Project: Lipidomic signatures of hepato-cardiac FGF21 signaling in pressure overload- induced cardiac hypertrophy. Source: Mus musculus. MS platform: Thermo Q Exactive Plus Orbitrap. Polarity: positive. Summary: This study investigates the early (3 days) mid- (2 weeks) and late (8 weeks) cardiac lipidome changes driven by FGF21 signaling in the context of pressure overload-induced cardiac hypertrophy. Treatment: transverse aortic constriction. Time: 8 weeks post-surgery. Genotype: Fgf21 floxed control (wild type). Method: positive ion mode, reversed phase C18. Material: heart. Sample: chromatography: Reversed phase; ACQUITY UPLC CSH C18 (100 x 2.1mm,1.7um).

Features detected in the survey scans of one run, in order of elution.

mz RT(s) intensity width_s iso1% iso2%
862.6182 327 3.2e6 9 47 -
764.5448 327 2.2e6 7 - -
806.5909 327 2.1e6 7 - -
208.1446 327 1.8e6 47 - -
782.5704 329 1.6e8 10 48 12
814.5755 329 6.6e6 10 52 -
750.5083 329 2.3e6 8 - -
768.5553 331 3.9e6 10 49 -
264.2182 331 2.0e6 28 - -
746.5132 335 1.4e6 8 - -
764.5240 337 1.6e7 7 47 12
814.5395 337 7.7e6 9 52 -
738.5080 339 2.2e6 7 - -
776.5239 340 5.8e6 9 48 -
790.5397 342 8.4e6 9 49 -
235.1918 342 2.5e6 13 - -
816.5909 342 1.6e6 17 55 -
744.5548 344 1.0e7 10 48 -
776.5599 344 2.3e6 8 - -
794.5713 346 3.5e6 11 47 -
858.6022 346 1.4e6 8 - -
703.5767 348 1.6e8 10 42 8
806.5655 350 3.4e9 10 47 11
184.0734 350 5.5e7 12 5 -
201.7665 350 2.2e6 8 - -
790.5772 350 2.0e6 12 40 -
740.5236 352 7.1e6 12 44 12
369.3515 354 3.3e6 10 - -
651.5356 354 1.6e6 10 51 -
264.2180 354 1.4e6 8 - -
772.5293 356 3.4e7 9 50 13
828.5508 356 2.0e6 25 54 -
706.5393 358 7.6e6 9 41 -
832.5844 361 1.7e8 11 48 14
770.5708 361 5.2e6 15 47 -
746.5129 361 1.7e6 8 - -
729.5917 365 8.8e6 12 46 11
235.1917 365 2.1e6 17 - -
836.5445 369 4.1e7 12 49 13
951.6445 369 3.6e6 10 52 -
190.1340 369 2.0e6 39 - -
734.5132 371 3.6e6 10 49 -
766.5748 371 3.5e6 14 51 -
651.5356 371 2.2e6 20 48 -
792.5539 371 2.1e6 10 - -
732.5552 373 3.2e7 14 43 11
627.5356 375 4.5e7 10 45 9
858.6012 375 1.3e7 8 57 19
904.5916 375 1.1e7 10 49 16
887.5650 375 8.9e6 10 52 -
623.5042 375 8.5e6 10 44 -
946.6387 375 3.2e6 10 53 -
1002.6645 375 2.7e6 10 74 -
782.5680 377 1.3e9 10 50 13
764.5237 377 8.0e8 10 46 12
879.6230 377 7.2e6 10 53 21
748.5292 381 4.3e6 10 - -
722.5132 383 5.5e6 8 42 -
808.5840 385 3.8e8 10 52 14
905.6392 385 4.5e6 10 59 -
790.5381 387 4.0e8 10 47 12
820.5848 387 2.8e7 8 52 13
705.5920 387 2.6e7 8 42 10
649.5200 387 4.6e6 10 42 -
774.5446 387 2.1e6 8 - -
603.5355 389 1.0e7 8 40 -
880.5917 389 1.7e6 8 - -
863.5654 389 1.5e6 8 - -
758.5660 392 1.2e9 10 43 9
790.5737 392 3.2e8 11 53 14
577.5198 392 3.5e7 12 40 8
184.0735 392 3.2e7 13 6 -
766.5587 392 6.3e6 10 44 -
749.5344 392 3.1e6 13 48 -
864.6335 394 2.3e6 13 53 -
812.5437 396 3.3e6 13 48 12
780.5526 396 1.5e6 15 48 -
724.5289 400 4.1e6 10 45 -
820.5856 402 9.0e7 10 46 13
717.5919 402 1.2e7 10 43 10
816.5562 402 5.5e6 10 55 -
838.5605 402 1.4e6 17 51 -
784.5849 404 2.8e8 12 47 13
740.5245 404 7.9e7 8 45 10
816.5913 404 3.0e7 12 50 13
855.6231 404 1.8e6 10 47 -
651.5357 406 5.3e6 11 50 -
965.6603 406 3.3e6 11 57 19
867.5870 406 2.9e6 11 60 -
850.5608 406 2.1e6 11 46 -
909.6342 406 1.6e6 11 57 -
201.1680 410 3.9e6 105 - -
846.6019 410 1.8e6 11 47 -
788.5452 410 1.6e6 13 45 -
720.5552 412 1.0e7 11 42 9
290.2338 412 2.1e6 81 - -
202.1439 412 1.5e6 23 - -
792.5907 414 8.1e7 13 48 13
778.5398 414 5.7e6 11 51 -
603.5356 414 4.0e6 22 44 -
766.5398 415 6.6e7 11 49 12
190.1341 415 2.0e6 55 - -
881.6396 415 1.8e6 11 58 -
199.1524 415 1.4e6 63 - -
161.1075 417 3.6e6 81 - -
629.5511 417 3.5e6 10 - -
213.1599 417 2.5e6 78 - -
253.2022 417 2.3e6 61 - -
792.5562 419 5.1e6 8 50 -
185.1650 419 2.4e6 81 - -
716.5241 421 4.5e7 12 41 10
808.5858 421 4.3e7 12 49 -
818.6066 421 1.3e7 12 51 13
743.6079 421 1.9e6 10 - -
831.6233 421 1.5e6 8 - -
1464.0438 423 2.9e6 8 92 41
508.2828 423 1.5e6 11 - -
748.5271 425 4.4e8 11 46 13
766.5751 425 5.2e7 11 44 11
1496.0490 425 7.8e6 9 87 38
863.6284 425 5.4e6 11 55 -
607.5092 425 2.8e6 11 46 -
364.2610 425 2.7e6 9 - -
266.2841 425 2.7e6 9 - -
385.2737 425 2.1e6 9 - -
746.5718 427 6.9e6 19 43 -
235.1917 427 2.4e6 26 - -
239.1754 427 1.6e6 67 - -
279.2067 429 1.8e6 67 - -
778.5395 431 5.2e7 10 48 12
742.5403 432 2.8e7 10 45 10
179.1181 432 5.6e6 81 - -
235.1918 432 2.4e6 27 - -
210.1602 432 2.0e6 78 - -
249.1962 432 1.5e6 81 - -
796.5860 434 3.2e7 12 49 13
205.1700 434 1.9e7 107 15 -
810.6021 434 1.0e7 14 52 14
228.1708 434 9.8e6 59 12 -
178.1341 434 5.3e6 65 11 -
241.1911 434 4.8e6 65 - -
292.2131 434 4.4e6 78 - -
263.2230 434 4.2e6 65 - -
804.5912 434 3.4e6 12 65 -
192.1497 434 2.8e6 65 - -
263.2118 434 2.6e6 65 - -
199.1443 434 2.5e6 65 - -
234.1602 434 2.2e6 77 - -
293.2528 434 1.9e6 65 - -
208.1446 434 1.8e6 81 - -
306.2288 434 1.7e6 65 - -
267.2543 434 1.7e6 65 - -
304.2495 434 1.6e6 65 - -
774.5445 436 1.8e8 10 49 13
252.2182 436 4.0e6 65 - -
227.1754 436 4.0e6 81 - -
206.1653 436 3.9e6 107 - -
151.1232 436 3.9e6 79 11 -
178.1421 436 3.3e6 107 - -
179.1544 436 3.0e6 81 - -
262.1914 436 2.4e6 65 - -
264.2182 436 2.3e6 61 - -
889.6445 436 2.1e6 12 60 -
250.2025 436 2.0e6 61 - -
175.1232 436 2.0e6 105 - -
214.1551 436 1.8e6 51 - -
217.1701 438 6.9e6 65 14 -
278.2339 438 3.6e6 63 15 -
176.1185 438 3.1e6 65 - -
290.2227 438 1.8e6 82 - -
222.1965 438 1.7e6 67 - -
796.5268 438 1.6e6 13 59 -
275.2230 438 1.6e6 63 - -
238.1631 438 1.5e6 63 - -
225.1792 438 1.5e6 81 - -
804.5557 438 1.4e6 11 59 -
822.6022 440 4.4e6 13 55 -
201.1599 440 1.7e6 67 - -
212.1758 440 1.6e6 65 - -
226.1914 440 1.4e6 76 - -
208.1334 440 1.4e6 78 - -
306.2651 442 4.7e6 65 20 -
234.1853 442 2.2e6 81 - -
237.1961 442 2.1e6 65 - -
248.2122 442 2.0e6 65 - -
291.2178 442 1.4e6 65 - -
203.1545 444 3.1e7 78 14 -
222.1602 444 3.0e7 61 13 -
750.5451 444 1.1e7 9 45 11
292.2495 444 1.1e7 78 - -
237.1599 444 1.0e7 78 - -
168.1384 444 9.5e6 107 11 -
232.1809 444 8.7e6 81 - -
221.1650 444 5.1e6 81 - -
251.1866 444 5.0e6 81 - -
242.1863 444 4.9e6 61 - -
270.2175 444 4.7e6 61 - -
193.1337 444 4.3e6 105 - -
276.2071 444 4.2e6 65 - -
277.2023 444 4.2e6 63 - -
208.1810 444 3.7e6 65 - -
237.1790 444 3.7e6 61 - -
223.1805 444 3.6e6 105 - -
261.1962 444 2.9e6 63 - -
284.2332 444 2.7e6 61 17 -
251.1755 444 2.6e6 78 - -
279.2179 444 2.2e6 61 - -
233.1650 444 2.2e6 63 - -
185.1287 444 2.1e6 49 - -
220.1698 444 1.9e6 67 - -
239.1866 444 1.8e6 65 - -
252.1230 444 1.7e6 77 - -
273.2073 444 1.7e6 81 - -
283.2492 444 1.7e6 63 - -
255.2179 444 1.5e6 61 - -
209.1286 444 1.5e6 78 - -
215.1392 444 1.4e6 59 - -
742.5762 446 1.9e7 15 43 11
766.5399 446 1.1e7 15 47 11
256.2019 446 8.3e6 61 - -
237.1710 446 7.5e6 105 - -
199.1807 446 3.6e6 78 - -
170.1541 446 3.1e6 81 - -
252.2070 446 3.0e6 81 - -
260.2122 446 2.9e6 65 - -
264.2071 446 2.9e6 59 - -
196.1810 446 2.8e6 81 - -
284.3311 446 2.5e6 105 - -
223.1442 446 1.8e6 103 - -
225.1598 446 1.7e6 65 - -
253.1659 446 1.7e6 61 - -
272.2219 446 1.6e6 81 - -
237.2073 446 1.5e6 65 - -
257.1860 446 1.4e6 63 - -
198.1491 448 1.1e7 107 - -
768.5917 448 7.0e6 17 47 -
194.1654 448 6.9e6 65 - -
153.1388 448 4.5e6 81 - -
266.1863 448 1.4e6 63 - -
236.1759 449 2.6e7 61 - -
250.1914 449 7.0e6 61 - -
165.1388 449 6.2e6 81 - -
210.1966 449 5.1e6 105 - -
241.2022 449 4.4e6 61 - -
265.2023 449 4.2e6 65 - -
248.1758 449 3.6e6 63 - -
238.1550 449 3.2e6 61 - -
235.1806 449 2.5e6 78 - -
202.1440 449 1.7e6 32 - -
252.1707 449 1.7e6 61 - -
255.1703 449 1.6e6 61 - -
198.1602 449 1.5e6 65 - -
804.5917 451 5.4e6 10 50 -
215.1756 451 2.2e6 79 - -
221.1762 451 2.1e6 65 - -
172.1333 451 1.9e6 105 - -
772.5867 453 2.9e7 10 46 12
794.6074 453 1.6e7 10 50 12
800.5606 453 1.7e6 8 - -
777.5638 453 1.5e6 10 - -
856.5817 455 1.7e6 28 - -
724.5289 457 3.2e7 12 40 10
810.6029 457 1.2e7 12 52 16
834.5966 459 2.7e9 12 49 11
184.0735 459 4.2e7 16 5 1
837.5904 459 5.1e6 8 - -
731.6079 461 4.9e7 10 45 10
208.7742 461 1.9e6 10 - -
744.5913 463 6.6e6 16 42 12
860.6155 465 1.2e7 12 54 17
754.5391 465 6.8e6 8 41 -
750.5443 467 4.4e7 12 46 12
768.5556 467 1.7e6 10 49 -
734.5706 469 3.6e8 14 46 12
790.7741 469 6.3e6 12 69 23
762.5442 469 6.1e6 10 43 -
1468.1322 469 4.3e6 10 88 40
789.7682 469 3.7e6 12 - -
792.5911 469 2.6e6 14 48 -
780.5553 469 2.1e6 10 - -
199.1806 473 3.2e6 31 12 -
770.6068 473 2.5e6 15 54 -
279.2178 473 1.7e6 31 - -
292.2494 475 9.2e6 31 16 -
186.1489 475 6.1e6 33 - -
306.2651 475 3.8e6 31 - -
212.1646 475 3.3e6 31 - -
237.1790 475 2.6e6 31 - -
284.2331 475 2.2e6 33 - -
264.2182 475 2.0e6 29 - -
682.5416 475 1.9e6 9 41 -
267.2542 475 1.5e6 31 - -
304.2494 475 1.4e6 29 - -
776.5592 477 6.9e6 11 51 11
250.1914 477 5.3e6 31 - -
223.1805 477 3.3e6 33 - -
228.1958 477 2.0e6 31 - -
264.2070 477 2.0e6 31 - -
1494.1479 479 1.4e6 15 93 -
757.6259 483 1.8e7 13 34 7
700.5291 483 1.7e7 10 39 10
782.5677 483 2.6e6 17 43 -
1460.1071 483 1.5e6 8 80 -
760.5829 485 8.0e8 14 45 12
730.5400 485 2.6e6 10 51 -
752.5616 487 2.8e6 12 54 -
820.5864 487 1.7e6 12 49 -
762.5447 489 1.6e7 10 48 13
783.6380 489 1.4e6 14 52 -
520.5093 491 1.4e6 8 - -
726.5444 493 5.4e6 14 48 15
810.5996 497 1.2e9 12 50 14
792.5543 497 1.2e9 14 48 13
651.5357 497 1.1e7 14 54 13
907.6546 497 9.4e6 16 55 18
651.5090 497 1.9e6 10 - -
818.5696 503 1.3e7 8 56 15
836.6157 504 2.0e8 12 50 15
750.5450 508 6.2e6 13 46 11
848.6173 510 8.2e6 13 59 -
235.1917 512 2.4e6 15 - -
733.6235 514 2.2e6 11 51 -
605.5512 514 2.0e6 15 46 -
786.5984 518 6.3e8 12 45 12
818.6067 518 2.7e7 11 50 14
794.6076 518 1.5e6 11 50 -
812.6180 522 1.0e7 15 48 12
718.5396 522 1.0e7 15 40 9
808.5833 522 2.6e6 15 55 -
778.5555 528 1.8e7 10 56 12
663.4549 528 8.1e6 11 47 11
722.5287 528 3.9e6 10 53 -
738.5445 528 2.0e6 11 47 -
790.5550 528 1.4e6 10 51 -
768.5530 533 4.6e8 11 44 12
848.6175 533 6.8e7 13 54 15
627.5359 533 6.8e6 11 44 -
745.6237 535 2.3e7 11 47 10
883.6548 535 9.6e6 13 53 16
718.5758 537 6.0e6 15 42 10
771.6390 537 2.4e6 11 52 -
794.5704 539 4.8e7 10 47 12
790.5368 539 1.4e6 23 48 -
806.5708 545 5.8e6 15 50 12
748.5866 545 4.0e6 17 44 -
820.6230 547 4.6e6 19 54 16
634.5416 547 3.0e6 9 - -
862.6332 552 5.2e6 13 51 16
744.5904 554 3.0e7 13 44 11
859.6548 554 3.9e6 12 54 -
790.6117 554 1.7e6 15 43 -
744.5560 556 1.0e8 12 47 12
836.6173 556 4.9e7 14 51 14
603.5355 556 2.0e6 12 43 -
1488.1006 556 1.6e6 8 - -
774.6028 558 1.3e7 17 45 -
771.6394 558 5.6e6 13 44 -
184.0736 558 4.3e6 15 - -
776.5593 560 2.9e8 13 51 13
812.6172 560 6.0e7 13 49 14
752.5602 560 5.1e6 11 49 -
770.5722 560 2.1e6 11 48 -
635.5406 560 1.9e6 11 48 -
294.3154 560 1.8e6 11 - -
385.2737 560 1.5e6 10 - -
720.5914 562 7.2e6 13 43 10
794.6065 562 3.6e6 15 59 -
891.6599 562 3.5e6 13 55 23
802.5757 564 4.8e6 13 47 -
235.1918 564 2.7e6 76 - -
798.5419 564 1.7e6 21 43 -
534.5253 565 3.6e6 9 38 -
552.5359 565 2.4e6 9 36 -
806.5708 569 2.8e7 13 46 12
824.6176 573 9.0e6 15 52 15
746.6073 573 3.9e6 24 47 -
221.1762 579 2.4e6 274 - -
658.5413 581 1.9e6 9 - -
778.5761 588 5.3e6 13 53 -
782.5708 588 1.4e6 13 - -
794.5709 594 3.2e7 13 49 13
909.6707 594 1.6e6 11 50 -
235.1918 596 2.4e6 8 - -
770.5709 598 8.1e6 11 53 12
702.5446 598 5.0e6 11 44 -
800.6176 599 6.4e6 17 49 13
867.6602 605 1.4e6 11 - -
752.5603 607 2.8e7 13 47 12
838.6333 609 8.2e6 13 52 15
862.6332 611 1.0e7 15 52 15
264.2182 611 2.4e6 136 - -
778.5755 613 1.3e7 13 50 12
782.5705 613 5.0e6 11 48 -
235.1918 613 2.5e6 26 - -
759.6389 614 7.1e7 13 48 11
785.6542 614 2.5e6 13 - -
781.6205 616 1.9e6 19 43 -
762.6021 624 2.2e7 17 45 12
235.1917 635 2.4e6 13 - -
811.6695 637 1.7e7 13 53 12
